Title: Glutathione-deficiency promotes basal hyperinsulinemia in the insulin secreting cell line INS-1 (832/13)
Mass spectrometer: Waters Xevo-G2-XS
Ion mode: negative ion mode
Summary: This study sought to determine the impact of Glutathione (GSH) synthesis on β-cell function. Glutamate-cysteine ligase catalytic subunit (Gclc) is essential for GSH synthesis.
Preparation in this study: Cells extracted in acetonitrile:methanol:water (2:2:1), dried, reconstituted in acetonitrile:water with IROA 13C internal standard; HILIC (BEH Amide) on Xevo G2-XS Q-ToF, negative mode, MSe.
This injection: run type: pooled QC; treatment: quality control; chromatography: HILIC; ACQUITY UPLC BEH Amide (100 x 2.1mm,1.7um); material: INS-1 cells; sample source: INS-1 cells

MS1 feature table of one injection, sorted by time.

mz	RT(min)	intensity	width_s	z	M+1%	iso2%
158.027	3.76	6.0e3	3	-	-	-
201.068	3.76	2.2e4	3	1	11	-
330.037	3.76	7.5e3	3	-	-	-
513.105	3.76	6.5e3	3	-	-	-
303.018	3.77	7.4e3	3	1	14	38
267.063	3.77	2.0e4	7	1	10	-
262.091	3.81	2.6e4	3	-	-	-
235.039	3.81	1.5e4	3	-	-	-
619.288	3.84	6.7e4	3	1	27	-
599.318	3.85	4.6e4	3	1	27	6
236.133	3.85	1.6e4	3	-	-	-
227.103	3.85	1.0e4	3	-	-	-
621.301	3.86	9.4e3	7	1	28	-
598.302	3.87	6.2e3	3	-	-	-
597.303	3.88	2.5e4	6	1	28	-
215.080	3.88	1.2e4	4	1	15	-
167.011	3.88	8.2e3	3	1	6	7
526.286	3.88	5.9e3	4	1	25	-
219.845	3.89	6.2e3	3	-	-	-
257.819	3.90	6.5e3	4	-	-	-
160.840	3.91	1.6e4	28	-	-	-
255.821	3.91	6.7e3	9	-	-	-
162.839	3.91	1.5e4	41	-	-	-
201.024	3.91	1.2e4	8	1	19	-
94.979	3.95	5.7e3	20	-	-	-
255.232	3.95	8.6e3	53	1	20	-
431.226	3.96	5.6e3	5	1	27	-
445.169	3.96	5.3e3	6	-	-	-
236.079	3.96	1.1e4	4	-	-	-
391.209	3.97	5.7e3	3	1	21	-
164.306	3.98	7.5e4	4	-	-	-
121.028	3.98	9.2e3	3	1	11	-
571.289	3.98	3.3e4	3	1	23	6
172.098	3.98	1.2e4	4	-	-	-
283.029	3.98	9.2e3	10	1	16	-
352.126	3.98	5.7e3	4	-	-	-
173.101	3.99	3.1e4	4	-	-	-
351.132	3.99	2.3e4	3	-	-	-
164.919	3.99	1.8e4	2	-	-	-
103.054	3.99	1.6e4	4	1	9	-
246.074	3.99	1.1e4	5	1	15	-
217.028	3.99	6.5e3	4	-	-	-
256.060	4.00	2.8e4	4	1	9	44
569.272	4.00	1.1e4	5	1	26	-
656.400	4.00	9.7e3	3	1	33	-
464.301	4.00	4.7e4	4	1	25	4
371.103	4.00	1.5e4	9	1	21	40
390.141	4.00	1.1e4	4	-	-	-
261.041	4.01	1.1e4	6	1	20	-
267.063	4.01	6.6e3	7	-	-	-
116.049	4.02	4.9e4	3	1	8	-
142.065	4.02	2.4e4	3	1	11	-
203.342	4.02	2.3e4	3	-	-	-
159.091	4.02	1.1e4	3	1	12	-
429.154	4.02	9.4e3	3	1	33	-
298.140	4.02	8.4e3	4	-	-	-
342.167	4.03	2.0e4	5	-	-	-
398.109	4.03	1.2e4	13	-	-	-
469.143	4.04	7.2e3	9	-	-	-
367.106	4.04	4.3e4	8	1	14	-
366.108	4.04	1.0e4	8	-	-	-
442.140	4.07	6.0e3	10	-	-	-
356.159	4.07	5.6e3	4	-	-	-
305.146	4.08	5.7e3	5	-	-	-
476.259	4.08	1.5e4	4	1	23	-
317.148	4.08	1.3e4	5	1	20	-
258.922	4.08	7.3e3	5	-	-	-
130.350	4.09	6.7e4	4	-	-	-
283.163	4.09	5.0e4	4	1	12	-
215.033	4.09	4.0e4	7	1	6	29
130.843	4.09	2.8e4	2	-	-	-
349.128	4.09	1.9e4	4	1	14	40
414.245	4.09	8.8e3	4	1	33	19
179.055	4.09	8.5e3	11	1	13	-
343.170	4.09	7.8e3	6	-	-	-
136.107	4.09	4.4e4	4	-	-	-
282.082	4.09	1.3e4	3	-	-	-
135.103	4.09	1.1e4	4	-	-	-
160.840	4.09	1.0e4	8	1	14	-
258.918	4.09	6.8e3	5	-	-	-
272.096	4.09	5.4e3	2	-	-	-
252.072	4.10	5.8e3	4	-	-	-
328.213	4.11	9.9e3	2	-	-	-
162.838	4.12	9.6e3	8	-	-	-
210.153	4.12	6.5e3	3	-	-	-
357.061	4.12	5.9e3	2	1	18	-
310.180	4.12	5.2e3	4	-	-	-
311.182	4.13	6.8e3	3	-	-	-
431.229	4.15	1.0e4	3	1	23	-
413.203	4.18	2.0e4	5	1	23	5
216.112	4.19	5.9e3	3	-	-	-
216.115	4.20	6.0e3	3	-	-	-
128.034	4.20	1.3e4	3	1	7	-
217.004	4.20	5.3e3	4	1	14	-
195.135	4.21	9.6e3	4	-	-	-
283.029	4.21	6.2e3	3	-	-	-
194.045	4.21	5.3e3	4	-	-	-
196.061	4.21	5.9e3	3	-	-	-
165.033	4.22	6.1e4	3	1	5	4
225.144	4.23	9.4e3	3	-	-	-
153.066	4.25	1.4e4	2	1	14	-
295.105	4.25	9.8e3	5	1	17	36
272.099	4.25	8.0e3	5	1	27	-
237.056	4.25	6.1e4	2	1	7	5
199.037	4.25	1.2e4	2	-	-	-
343.171	4.25	1.0e4	3	1	27	19
130.350	4.26	6.9e4	3	-	-	-
130.843	4.26	2.9e4	3	-	-	-
136.106	4.26	2.5e4	4	-	-	-
135.103	4.26	8.1e3	4	-	-	-
414.246	4.26	1.5e4	2	1	27	16
281.106	4.26	1.3e4	3	1	19	-
204.019	4.26	1.3e4	3	-	-	-
231.038	4.26	1.2e4	2	-	-	-
251.097	4.26	7.2e3	2	-	-	-
583.291	4.26	6.0e3	2	-	-	-
206.016	4.26	5.9e3	3	-	-	-
351.177	4.26	5.2e3	1	-	-	-
333.122	4.27	2.7e4	3	1	17	-
198.074	4.27	1.2e4	3	-	-	-
299.453	4.28	4.9e4	2	1	5	-
305.157	4.28	2.0e4	3	1	9	9
552.150	4.29	5.0e4	2	1	19	22
468.189	4.29	2.5e4	3	1	19	15
806.289	4.29	2.2e4	2	-	-	-
721.200	4.29	1.8e4	2	1	26	31
904.268	4.29	1.1e4	1	-	-	-
808.290	4.29	7.2e3	1	-	-	-
636.111	4.29	7.1e3	2	-	-	-
621.264	4.29	6.8e3	3	1	27	19
975.345	4.29	6.7e3	1	-	-	-
890.249	4.29	6.1e3	2	-	-	-
304.152	4.29	5.8e3	3	-	-	-
566.166	4.29	7.8e4	2	1	19	19
735.218	4.29	2.7e4	2	1	28	33
650.126	4.29	2.0e4	2	1	23	33
467.059	4.29	1.0e4	3	1	24	27
383.098	4.29	7.6e3	3	1	14	17
819.181	4.29	7.3e3	2	1	38	50
748.104	4.29	7.0e3	2	-	-	-
833.193	4.29	6.8e3	2	1	34	-
481.075	4.30	3.3e4	3	1	18	22
664.143	4.30	2.1e4	2	1	22	31
565.037	4.30	7.7e3	3	1	28	32
762.119	4.30	5.2e3	3	1	31	43
495.090	4.30	5.0e4	3	1	14	21
387.153	4.30	3.2e4	3	1	15	9
579.053	4.30	2.1e4	3	1	19	31
397.111	4.30	1.1e4	3	1	16	16
593.066	4.31	2.5e4	3	1	19	28
395.986	4.31	1.1e4	4	-	-	-
493.962	4.31	1.0e4	3	-	-	-
691.047	4.31	7.9e3	3	1	22	42
677.029	4.31	6.8e3	3	1	26	38
410.002	4.31	4.5e4	4	1	10	21
507.979	4.31	3.7e4	4	1	13	28
326.041	4.31	2.6e4	4	1	10	14
312.025	4.31	1.2e4	4	1	12	17
689.920	4.31	5.8e3	4	-	-	-
424.017	4.32	8.8e4	5	1	10	18
522.997	4.32	8.2e3	5	-	-	-
217.004	4.32	6.0e3	6	-	-	-
939.826	4.32	7.3e3	4	-	-	-
217.001	4.32	5.8e3	7	-	-	-
841.845	4.32	5.4e3	3	-	-	-
953.843	4.33	5.3e3	5	1	26	82
521.995	4.33	6.3e4	5	-	-	-
302.063	4.33	8.6e3	3	-	-	-
801.912	4.33	5.9e3	5	1	24	59
316.080	4.34	3.7e4	4	-	-	-
619.972	4.34	2.3e4	5	1	17	36
523.993	4.34	1.7e4	5	1	14	-
717.949	4.34	1.6e4	6	1	18	51
605.955	4.34	1.4e4	5	-	-	-
703.933	4.34	1.3e4	5	1	18	44
414.056	4.34	6.4e3	4	1	19	-
607.955	4.34	5.7e3	5	-	-	-
756.758	4.34	1.0e4	9	1	14	-
658.782	4.34	7.2e3	10	-	-	-
512.034	4.34	5.7e3	4	-	-	-
310.898	4.34	5.3e3	8	-	-	-
854.736	4.35	2.0e4	8	1	17	66
840.721	4.35	5.7e3	9	-	-	-
434.949	4.36	7.4e3	4	-	-	-
815.928	4.36	6.2e3	6	-	-	-
574.820	4.36	6.1e3	9	-	-	-
868.752	4.37	5.7e4	6	1	16	68
770.774	4.37	2.8e4	7	1	13	63
672.796	4.37	2.5e4	8	1	12	49
952.713	4.37	1.3e4	7	1	20	81
872.747	4.37	1.1e4	7	-	-	-
226.936	4.37	9.9e3	8	-	-	-
1050.693	4.38	9.6e3	7	1	24	85
968.726	4.38	2.9e4	6	1	19	34
128.958	4.38	1.1e4	8	-	-	-
328.901	4.38	8.3e3	7	-	-	-
426.877	4.38	7.2e3	6	-	-	-
702.803	4.38	6.8e3	6	-	-	-
251.071	4.38	6.5e3	4	-	-	-
690.809	4.38	6.1e3	7	-	-	-
